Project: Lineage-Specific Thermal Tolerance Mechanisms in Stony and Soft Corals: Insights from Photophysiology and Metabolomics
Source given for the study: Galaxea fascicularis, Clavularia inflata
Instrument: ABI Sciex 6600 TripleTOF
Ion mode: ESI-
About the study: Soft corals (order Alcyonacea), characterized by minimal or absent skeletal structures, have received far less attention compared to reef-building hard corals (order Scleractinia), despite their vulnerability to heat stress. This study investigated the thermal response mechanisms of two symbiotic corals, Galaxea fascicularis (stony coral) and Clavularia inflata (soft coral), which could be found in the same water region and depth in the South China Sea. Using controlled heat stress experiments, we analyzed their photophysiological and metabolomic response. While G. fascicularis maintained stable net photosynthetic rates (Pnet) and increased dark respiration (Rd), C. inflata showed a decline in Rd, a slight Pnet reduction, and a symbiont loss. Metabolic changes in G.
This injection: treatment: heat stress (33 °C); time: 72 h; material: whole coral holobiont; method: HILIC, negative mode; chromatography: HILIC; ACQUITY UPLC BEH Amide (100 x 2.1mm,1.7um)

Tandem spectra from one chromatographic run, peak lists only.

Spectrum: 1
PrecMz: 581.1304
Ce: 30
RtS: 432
mz_array: [141.0173, 253.0926, 256.0918, 286.0582, 313.1166, 331.1031, 382.1261, 400.1398, 400.1653, 414.1136, 432.1180, 434.1297, 466.1181, 581.1338]
intensity_array: [7, 2, 7, 8, 8, 3, 13, 17, 9, 11, 100, 21, 7, 42]

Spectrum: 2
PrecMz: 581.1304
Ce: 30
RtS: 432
mz_array: [59.0142, 128.0270, 175.0151, 313.1141, 382.1334, 400.1492, 432.1106, 432.1241, 434.1302, 438.8587, 466.1196, 518.7993]
intensity_array: [1, 6, 12, 6, 21, 18, 45, 100, 17, 11, 8, 20]

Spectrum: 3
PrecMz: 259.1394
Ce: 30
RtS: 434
mz_array: [43.0005, 59.0154, 130.9553, 131.0835, 144.1115, 145.1029, 158.9614, 198.9527, 198.9626, 199.1725, 240.9144, 240.9565]
intensity_array: [12, 14, 34, 13, 35, 14, 7, 8, 17, 17, 100, 9]

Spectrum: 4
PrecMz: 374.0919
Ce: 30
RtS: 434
mz_array: [61.9883]
intensity_array: [100]

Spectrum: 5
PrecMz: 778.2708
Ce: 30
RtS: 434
mz_array: [61.9890, 141.0235, 202.0695, 769.3420, 778.2698]
intensity_array: [8, 2, 1, 3, 100]

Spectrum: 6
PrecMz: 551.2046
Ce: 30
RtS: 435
mz_array: [59.0138, 141.0182, 142.0513, 202.0730]
intensity_array: [10, 9, 100, 24]

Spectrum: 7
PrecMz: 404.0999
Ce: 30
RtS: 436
mz_array: [59.0133, 61.9893, 78.9623, 242.9547]
intensity_array: [6, 100, 2, 5]

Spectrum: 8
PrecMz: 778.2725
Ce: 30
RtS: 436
mz_array: [61.9896, 202.0730, 668.8404, 671.9433, 707.3665, 778.2767]
intensity_array: [4, 1, 2, 2, 1, 100]

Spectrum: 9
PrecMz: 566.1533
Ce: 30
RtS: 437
mz_array: [59.0170, 61.9880]
intensity_array: [3, 100]

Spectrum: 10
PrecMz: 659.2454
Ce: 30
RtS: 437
mz_array: [59.0143, 338.1385, 466.1831, 484.1892, 484.2192, 564.2014, 582.1913, 623.1997, 623.2256, 641.2061, 641.2460, 641.3237, 659.2532]
intensity_array: [2, 9, 3, 4, 4, 2, 7, 3, 11, 2, 100, 1, 91]

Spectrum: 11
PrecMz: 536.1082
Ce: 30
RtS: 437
mz_array: [61.9907, 141.0177, 170.0882, 254.0726, 323.0943, 341.1063, 383.1202, 407.0609, 408.1436, 435.0985, 470.1371, 518.0873, 536.1142]
intensity_array: [9, 10, 5, 33, 4, 19, 4, 12, 19, 13, 31, 5, 100]

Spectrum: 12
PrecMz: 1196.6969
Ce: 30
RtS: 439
mz_array: [230.1262, 1072.8196, 1094.8445, 1125.9023, 1181.6727, 1196.6906]
intensity_array: [1, 2, 2, 5, 2, 100]

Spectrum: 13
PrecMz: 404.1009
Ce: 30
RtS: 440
mz_array: [59.0151, 61.9888, 260.8771]
intensity_array: [3, 100, 2]

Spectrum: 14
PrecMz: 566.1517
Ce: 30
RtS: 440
mz_array: [61.9885, 161.0443, 341.0918, 511.9771]
intensity_array: [100, 1, 2, 2]

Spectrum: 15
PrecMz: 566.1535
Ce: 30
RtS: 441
mz_array: [61.9890, 161.0472]
intensity_array: [100, 3]

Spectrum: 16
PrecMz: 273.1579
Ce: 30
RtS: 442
mz_array: [59.0149, 99.9245, 116.9289, 145.0964, 158.1276, 159.8969, 172.9603, 188.9342, 212.1357, 236.8701, 254.8708, 254.9165]
intensity_array: [2, 6, 100, 7, 5, 1, 5, 5, 2, 9, 9, 2]

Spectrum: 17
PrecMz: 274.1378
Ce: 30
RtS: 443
mz_array: [59.0161, 61.9908, 74.0234, 100.9262, 116.9273, 117.9294, 127.0483, 128.0326, 145.0632, 145.0976, 145.1057, 159.0471, 159.8934, 168.0326, 177.9083, 212.1439]
intensity_array: [14, 37, 5, 6, 82, 73, 10, 20, 46, 81, 21, 15, 100, 8, 78, 9]

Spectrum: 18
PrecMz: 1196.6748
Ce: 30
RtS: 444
mz_array: [1196.5646, 1196.5913, 1196.6497, 1196.6890, 1196.9166]
intensity_array: [3, 1, 22, 100, 1]

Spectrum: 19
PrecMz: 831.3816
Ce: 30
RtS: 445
mz_array: [141.0170, 542.2722, 640.2458, 716.3491, 751.0391, 813.3807, 831.3854]
intensity_array: [1, 1, 1, 1, 1, 13, 100]

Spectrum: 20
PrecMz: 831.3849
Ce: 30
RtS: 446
mz_array: [141.0120, 154.0511, 542.2329, 640.2432, 813.3489, 813.3804, 813.4092, 831.3868]
intensity_array: [1, 1, 1, 2, 2, 7, 2, 100]

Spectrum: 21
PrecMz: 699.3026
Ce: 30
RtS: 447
mz_array: [141.0163, 421.1764, 439.1946, 456.2037, 456.2453, 536.2021, 543.2014, 554.2330, 567.4261, 568.1259, 619.7191, 639.1880, 639.2820, 681.2962, 682.2198, 697.0709, 699.3065]
intensity_array: [1, 1, 3, 2, 1, 3, 1, 1, 1, 1, 1, 1, 1, 42, 1, 1, 100]

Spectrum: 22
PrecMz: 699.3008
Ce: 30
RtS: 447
mz_array: [141.0186, 241.0910, 259.1049, 265.1485, 421.1844, 439.1903, 439.2078, 456.2142, 456.2382, 525.1867, 536.2121, 543.1848, 681.2974, 699.3082]
intensity_array: [1, 1, 1, 1, 2, 1, 1, 1, 1, 2, 1, 1, 27, 100]

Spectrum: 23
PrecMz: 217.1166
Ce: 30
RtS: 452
mz_array: [59.0140, 61.9886, 112.9933, 129.0250, 137.0234, 145.0964, 156.9814, 157.1228]
intensity_array: [100, 3, 2, 2, 2, 9, 19, 1]

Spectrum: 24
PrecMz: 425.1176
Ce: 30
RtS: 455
mz_array: [59.0149, 61.9880, 265.1531, 298.9198, 342.8599, 380.8225]
intensity_array: [18, 100, 14, 4, 4, 8]

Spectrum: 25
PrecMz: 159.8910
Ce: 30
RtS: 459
mz_array: [59.0135, 60.0190, 61.9889, 88.0408]
intensity_array: [100, 17, 13, 9]

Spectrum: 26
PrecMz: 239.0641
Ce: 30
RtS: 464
mz_array: [61.9893, 78.9589, 100.9761, 158.9255, 160.9600, 207.0422, 220.8646, 220.8849, 223.0282]
intensity_array: [2, 5, 1, 100, 4, 2, 3, 3, 3]

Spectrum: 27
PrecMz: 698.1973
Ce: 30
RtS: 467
mz_array: [61.9888, 119.0332, 141.0153, 143.0381, 149.0433, 177.0405, 179.0554, 323.1019, 329.1147, 383.1246, 473.1360, 473.1696, 515.1570, 575.1740, 592.7462, 614.3404, 635.2098, 698.1978]
intensity_array: [33, 9, 8, 13, 3, 4, 100, 44, 33, 3, 18, 11, 9, 4, 4, 12, 12, 25]

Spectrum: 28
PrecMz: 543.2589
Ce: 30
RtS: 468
mz_array: [43.0022, 59.0161, 127.0518, 141.0132, 145.0620, 238.0849, 265.1461, 266.1227, 269.1381, 397.1958, 450.3221, 501.2328, 509.2002, 509.2163, 509.2461, 525.2522, 526.2347, 543.2617]
intensity_array: [1, 5, 2, 2, 2, 2, 2, 8, 8, 3, 4, 6, 3, 3, 2, 4, 15, 100]

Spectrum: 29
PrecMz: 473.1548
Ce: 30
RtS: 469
mz_array: [59.0138, 384.8944, 428.8560]
intensity_array: [34, 100, 79]

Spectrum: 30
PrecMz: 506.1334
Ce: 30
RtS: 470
mz_array: [59.0130, 59.0185, 61.9886, 141.0222, 241.0897, 241.3018, 241.9206, 243.0547, 244.0205, 245.1914, 361.8792, 403.8326, 445.9029, 461.8444]
intensity_array: [4, 2, 100, 11, 9, 9, 8, 3, 3, 2, 6, 6, 11, 9]
